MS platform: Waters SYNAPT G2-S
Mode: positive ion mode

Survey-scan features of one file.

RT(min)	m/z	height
11.14	759.3037	4.1e3
11.14	732.0641	4.1e3
11.14	693.7738	3.9e3
11.14	769.0953	3.9e3
11.14	703.0439	3.8e3
11.14	828.5265	3.8e3
11.14	730.4807	3.7e3
11.20	718.4490	5.7e3
11.20	799.5128	4.9e3
11.20	783.5031	4.7e3
11.20	790.4986	4.5e3
11.20	721.2819	4.0e3
11.20	681.4337	3.9e3
11.20	731.2755	3.7e3
11.26	711.4442	5.2e3
11.26	712.4666	5.2e3
11.26	686.4394	5.0e3
11.26	751.4860	4.9e3
11.26	687.4403	4.8e3
11.26	741.4774	4.4e3
11.26	686.2699	4.0e3
11.26	647.4103	3.7e3
11.26	722.4696	3.7e3
11.35	716.4639	4.6e3
11.35	733.4801	4.5e3
11.41	703.4555	4.2e3
11.41	829.5353	3.8e3
11.55	744.4864	4.1e3
11.69	829.5236	1.2e4
11.69	747.4729	3.8e3
11.69	748.4701	3.7e3
11.75	763.4830	4.2e3
11.89	720.4630	4.3e3
11.89	736.4734	4.2e3
12.59	170.0964	5.3e3
12.93	217.1045	3.8e3
13.27	103.9557	2.3e4
13.27	124.0870	1.6e4
13.27	144.9822	1.4e4
13.27	105.9539	1.1e4
13.27	146.9805	6.2e3
13.33	359.2393	5.5e3
13.33	229.1408	4.0e3
13.41	806.5640	7.6e3
13.41	230.1401	7.1e3
13.41	844.5216	6.6e3
13.41	708.4396	6.5e3
13.41	716.4498	6.0e3
13.41	712.4472	5.3e3
13.41	759.4758	5.2e3
13.41	754.4879	4.6e3
13.41	194.1174	4.1e3
13.56	122.9640	9.5e3
13.56	137.9641	6.2e3
13.56	755.3678	5.4e3
13.56	125.9862	4.0e3
13.62	113.9637	4.7e4
13.76	241.8835	4.8e3
13.81	131.9298	6.3e3
13.81	133.9271	3.6e3
